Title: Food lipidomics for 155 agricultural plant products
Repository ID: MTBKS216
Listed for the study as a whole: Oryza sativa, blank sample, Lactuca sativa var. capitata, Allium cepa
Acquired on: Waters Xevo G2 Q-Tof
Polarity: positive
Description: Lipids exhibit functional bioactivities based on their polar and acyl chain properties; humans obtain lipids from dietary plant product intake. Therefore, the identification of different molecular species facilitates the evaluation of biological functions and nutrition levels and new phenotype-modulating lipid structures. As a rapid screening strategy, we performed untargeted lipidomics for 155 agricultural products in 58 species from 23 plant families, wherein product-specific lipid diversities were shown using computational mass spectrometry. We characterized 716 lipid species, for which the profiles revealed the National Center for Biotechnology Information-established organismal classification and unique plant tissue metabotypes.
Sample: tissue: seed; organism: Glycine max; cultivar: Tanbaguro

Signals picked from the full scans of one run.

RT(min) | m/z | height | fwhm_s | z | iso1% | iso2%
0.05 | 151.1018 | 5.7e2 | 2 | - | - | -
0.06 | 246.1716 | 9.6e2 | 4 | - | - | -
0.06 | 300.1864 | 5.5e2 | 3 | - | - | -
0.06 | 283.1528 | 5.5e2 | 2 | - | - | -
0.07 | 171.0989 | 8.6e2 | 2 | - | - | -
0.07 | 157.0917 | 7.0e2 | 2 | - | - | -
0.07 | 185.1133 | 5.6e2 | 2 | - | - | -
0.07 | 251.1859 | 7.5e2 | 2 | - | - | -
0.07 | 211.0916 | 5.7e2 | 2 | - | - | -
0.08 | 237.1841 | 6.7e2 | 3 | - | - | -
0.08 | 113.0607 | 6.2e2 | 3 | - | - | -
0.08 | 269.1745 | 5.9e2 | 2 | - | - | -
0.08 | 137.0978 | 7.1e2 | 8 | - | - | -
0.08 | 165.0903 | 6.3e2 | 3 | - | - | -
0.08 | 114.0919 | 5.6e2 | 1 | - | - | -
0.09 | 170.1293 | 1.4e3 | 2 | - | - | -
0.09 | 274.1674 | 9.0e2 | 4 | - | - | -
0.09 | 269.1368 | 5.8e2 | 2 | - | - | -
0.09 | 237.1498 | 6.2e2 | 1 | - | - | -
0.09 | 259.1165 | 6.0e2 | 1 | - | - | -
0.09 | 271.1628 | 5.6e2 | 2 | - | - | -
0.10 | 195.1359 | 7.3e2 | 2 | - | - | -
0.10 | 205.0931 | 7.1e2 | 2 | - | - | -
0.10 | 300.1804 | 6.6e2 | 3 | - | - | -
0.10 | 253.1424 | 1.4e3 | 20 | - | - | -
0.10 | 153.0915 | 8.9e2 | 3 | - | - | -
0.10 | 217.1084 | 5.5e2 | 2 | - | - | -
0.10 | 190.9583 | 1.5e3 | 5 | - | - | -
0.10 | 244.1545 | 1.2e3 | 1 | - | - | -
0.10 | 195.1206 | 6.6e2 | 3 | - | - | -
0.11 | 225.1118 | 8.7e2 | 6 | - | - | -
0.11 | 127.0726 | 8.2e2 | 2 | - | - | -
0.11 | 280.1646 | 6.7e2 | 6 | - | - | -
0.11 | 171.1055 | 9.1e2 | 4 | - | - | -
0.12 | 271.1510 | 8.4e2 | 2 | - | - | -
0.12 | 318.1933 | 7.5e2 | 5 | - | - | -
0.12 | 285.1689 | 5.9e2 | 3 | - | - | -
0.13 | 213.1416 | 1.1e3 | 2 | - | - | -
0.13 | 204.1268 | 7.8e2 | 1 | - | - | -
0.13 | 197.1554 | 7.4e2 | 5 | - | - | -
0.13 | 121.1033 | 5.4e2 | 7 | - | - | -
0.13 | 281.1393 | 9.3e2 | 3 | - | - | -
0.13 | 229.1093 | 7.1e2 | 4 | - | - | -
0.13 | 187.1039 | 5.6e2 | 2 | - | - | -
0.14 | 228.2002 | 1.1e3 | 4 | - | - | -
0.14 | 246.1697 | 1.1e3 | 2 | - | - | -
0.14 | 283.1521 | 6.3e2 | 2 | - | - | -
0.14 | 155.1055 | 1.5e3 | 3 | - | - | -
0.14 | 227.2019 | 8.9e2 | 6 | - | - | -
0.14 | 245.1460 | 7.3e2 | 2 | - | - | -
0.15 | 205.0876 | 1.1e3 | 4 | - | - | -
0.15 | 229.1038 | 6.4e2 | 3 | - | - | -
0.15 | 179.1051 | 6.0e2 | 4 | - | - | -
0.15 | 271.1923 | 5.6e2 | 8 | - | - | -
0.15 | 171.1018 | 9.0e2 | 4 | - | - | -
0.15 | 179.1090 | 6.5e2 | 4 | - | - | -
0.15 | 187.0982 | 5.8e2 | 17 | - | - | -
0.16 | 141.0919 | 1.1e3 | 4 | - | - | -
0.16 | 109.0655 | 9.3e2 | 1 | - | - | -
0.16 | 255.1231 | 9.2e2 | 5 | - | - | -
0.16 | 318.1897 | 7.2e2 | 4 | - | - | -
0.16 | 215.1270 | 6.8e2 | 4 | - | - | -
0.16 | 169.1188 | 6.0e2 | 2 | - | - | -
0.16 | 255.1973 | 5.8e2 | 4 | - | - | -
0.16 | 125.0966 | 5.7e2 | 1 | - | - | -
0.16 | 229.1444 | 1.7e3 | 6 | - | - | -
0.16 | 167.1061 | 8.9e2 | 4 | - | - | -
0.16 | 209.1154 | 8.1e2 | 3 | - | - | -
0.16 | 227.0924 | 8.0e2 | 2 | - | - | -
0.16 | 243.1275 | 7.4e2 | 4 | - | - | -
0.16 | 255.1607 | 1.2e3 | 13 | - | - | -
0.16 | 241.1453 | 8.3e2 | 4 | - | - | -
0.16 | 225.1531 | 5.9e2 | 3 | - | - | -
0.17 | 228.1964 | 1.1e3 | 4 | - | - | -
0.17 | 171.1040 | 9.0e2 | 4 | - | - | -
0.17 | 101.0616 | 8.0e2 | 3 | - | - | -
0.17 | 286.1704 | 7.1e2 | 2 | - | - | -
0.17 | 103.9531 | 6.8e2 | 1 | - | - | -
0.17 | 256.1585 | 5.9e2 | 4 | - | - | -
0.17 | 185.1203 | 8.7e2 | 5 | - | - | -
0.17 | 223.1376 | 8.5e2 | 3 | - | - | -
0.17 | 115.0733 | 8.3e2 | 2 | - | - | -
0.17 | 234.1365 | 5.4e2 | 2 | - | - | -
0.18 | 239.1273 | 9.2e2 | 5 | - | - | -
0.18 | 173.0807 | 8.2e2 | 2 | - | - | -
0.18 | 267.1580 | 7.0e2 | 2 | - | - | -
0.18 | 139.0768 | 6.3e2 | 14 | - | - | -
0.18 | 181.0922 | 5.6e2 | 2 | - | - | -
0.18 | 269.1751 | 7.9e2 | 4 | - | - | -
0.18 | 293.1806 | 6.7e2 | 4 | - | - | -
0.18 | 262.1692 | 5.7e2 | 2 | - | - | -
0.19 | 170.1263 | 9.2e2 | 2 | - | - | -
0.19 | 269.1409 | 8.0e2 | 7 | - | - | -
0.19 | 245.1410 | 8.0e2 | 6 | - | - | -
0.19 | 169.1224 | 7.1e2 | 2 | - | - | -
0.19 | 217.1130 | 5.5e2 | 2 | - | - | -
0.19 | 171.1394 | 5.5e2 | 3 | - | - | -
0.19 | 255.1265 | 1.1e3 | 3 | - | - | -
0.19 | 209.1544 | 5.8e2 | 2 | - | - | -
0.20 | 213.1138 | 1.1e3 | 3 | - | - | -
0.20 | 213.1503 | 8.5e2 | 8 | - | - | -
0.20 | 113.0602 | 5.5e2 | 13 | - | - | -
0.20 | 157.0878 | 1.1e3 | 9 | - | - | -
0.20 | 211.1000 | 9.3e2 | 3 | - | - | -
0.20 | 391.2796 | 9.1e2 | 1 | - | - | -
0.20 | 271.1571 | 8.3e2 | 5 | - | - | -
0.20 | 251.1682 | 6.6e2 | 3 | - | - | -
0.20 | 272.1490 | 6.6e2 | 5 | - | - | -
0.20 | 197.1579 | 6.0e2 | 3 | - | - | -
0.21 | 188.9556 | 1.3e3 | 1 | - | - | -
0.21 | 185.1158 | 1.1e3 | 3 | - | - | -
0.21 | 209.1172 | 9.6e2 | 11 | - | - | -
0.21 | 193.1238 | 6.4e2 | 3 | - | - | -
0.22 | 201.1132 | 1.3e3 | 35 | - | - | -
0.22 | 239.1722 | 7.7e2 | 2 | - | - | -
0.22 | 171.1579 | 5.6e2 | 2 | - | - | -
0.22 | 225.1156 | 7.8e2 | 3 | - | - | -
0.23 | 235.1350 | 6.9e2 | 4 | - | - | -
0.23 | 327.1258 | 6.2e2 | 6 | - | - | -
0.23 | 182.1923 | 5.5e2 | 10 | - | - | -
0.23 | 239.1310 | 9.3e2 | 9 | - | - | -
0.23 | 137.0994 | 6.8e2 | 7 | - | - | -
0.23 | 237.1464 | 6.7e2 | 8 | - | - | -
0.23 | 297.1097 | 5.9e2 | 4 | - | - | -
0.24 | 281.0798 | 1.5e3 | 2 | - | - | -
0.24 | 485.0833 | 9.1e2 | 5 | - | - | -
0.24 | 307.1009 | 7.0e2 | 4 | - | - | -
0.26 | 233.0456 | 2.1e3 | 5 | - | - | -
0.26 | 170.0824 | 1.7e3 | 6 | - | - | -
0.26 | 205.0874 | 1.6e3 | 5 | - | - | -
0.26 | 253.1470 | 1.3e3 | 8 | - | - | -
0.26 | 145.0511 | 1.2e3 | 5 | - | - | -
0.26 | 173.0811 | 1.1e3 | 5 | - | - | -
0.26 | 309.1480 | 9.7e2 | 4 | - | - | -
0.26 | 343.1197 | 9.1e2 | 7 | - | - | -
0.26 | 227.2024 | 8.9e2 | 6 | - | - | -
0.26 | 129.0532 | 8.4e2 | 7 | - | - | -
0.26 | 163.0615 | 8.3e2 | 7 | - | - | -
0.26 | 134.1188 | 7.8e2 | 9 | - | - | -
0.26 | 295.0915 | 7.2e2 | 3 | - | - | -
0.28 | 185.1156 | 1.1e3 | 10 | - | - | -
0.28 | 475.1242 | 1.1e3 | 7 | - | - | -
0.28 | 114.0919 | 9.7e2 | 8 | - | - | -
0.28 | 107.0732 | 9.5e2 | 7 | - | - | -
0.28 | 267.1556 | 9.3e2 | 8 | - | - | -
0.28 | 117.0921 | 9.1e2 | 9 | - | - | -
0.28 | 119.0907 | 8.8e2 | 15 | - | - | -
0.28 | 139.0545 | 7.0e2 | 9 | - | - | -
0.31 | 156.0672 | 1.4e3 | 6 | - | - | -
0.31 | 175.1198 | 1.4e3 | 10 | - | - | -
0.31 | 135.1035 | 1.1e3 | 7 | - | - | -
0.31 | 163.1134 | 1.1e3 | 7 | - | - | -
0.31 | 251.1864 | 1.0e3 | 11 | - | - | -
0.31 | 217.1051 | 9.2e2 | 8 | - | - | -
0.31 | 153.0911 | 8.8e2 | 9 | - | - | -
0.31 | 209.0828 | 8.4e2 | 12 | - | - | -
0.31 | 459.1278 | 7.9e2 | 7 | - | - | -
0.31 | 519.1126 | 7.4e2 | 7 | - | - | -
0.31 | 193.1264 | 6.9e2 | 8 | - | - | -
0.31 | 139.0386 | 6.5e2 | 7 | - | - | -
0.31 | 243.1590 | 6.2e2 | 10 | - | - | -
0.33 | 197.1190 | 1.8e3 | 10 | - | - | -
0.33 | 440.2488 | 1.2e3 | 5 | - | - | -
0.33 | 213.1171 | 9.9e2 | 8 | - | - | -
0.33 | 181.1227 | 9.3e2 | 5 | - | - | -
0.33 | 274.1694 | 8.8e2 | 14 | - | - | -
0.33 | 207.1419 | 6.2e2 | 8 | - | - | -
0.33 | 269.1764 | 6.0e2 | 8 | - | - | -
0.35 | 277.0487 | 1.7e3 | 6 | - | - | -
0.35 | 257.0768 | 1.5e3 | 7 | - | - | -
0.35 | 163.1266 | 1.5e3 | 9 | - | - | -
0.35 | 163.1372 | 1.5e3 | 10 | - | - | -
0.35 | 254.0596 | 1.3e3 | 6 | - | - | -
0.35 | 171.1009 | 9.7e2 | 9 | - | - | -
0.35 | 450.0997 | 7.7e2 | 6 | - | - | -
0.35 | 139.1136 | 6.9e2 | 8 | - | - | -
0.37 | 163.1338 | 1.4e3 | 4 | - | - | -
0.37 | 241.1479 | 8.9e2 | 13 | - | - | -
0.37 | 273.0730 | 7.8e2 | 7 | - | - | -
0.37 | 225.1517 | 7.1e2 | 5 | - | - | -
0.37 | 239.1648 | 5.5e2 | 10 | - | - | -
0.38 | 147.9300 | 1.3e3 | 12 | - | - | -
0.39 | 269.0845 | 1.1e3 | 13 | - | - | -
0.39 | 195.1411 | 6.3e2 | 4 | - | - | -
0.41 | 141.0957 | 7.6e2 | 6 | - | - | -
0.41 | 271.1591 | 6.9e2 | 7 | - | - | -
0.42 | 274.1666 | 9.4e2 | 5 | - | - | -
0.42 | 185.1236 | 9.3e2 | 7 | - | - | -
0.42 | 209.1200 | 8.9e2 | 5 | - | - | -
0.42 | 211.0971 | 8.1e2 | 9 | - | - | -
0.42 | 225.1477 | 5.9e2 | 3 | - | - | -
0.42 | 218.1416 | 5.6e2 | 11 | - | - | -
0.43 | 226.1873 | 6.8e2 | 4 | - | - | -
0.43 | 195.1036 | 6.7e2 | 8 | - | - | -
0.43 | 211.1741 | 6.4e2 | 6 | - | - | -
0.43 | 169.1277 | 6.3e2 | 13 | - | - | -
0.44 | 255.1628 | 1.2e3 | 2 | - | - | -
0.44 | 167.1086 | 1.1e3 | 18 | - | - | -
0.44 | 188.9603 | 8.8e2 | 12 | - | - | -
0.44 | 257.1417 | 7.8e2 | 10 | - | - | -
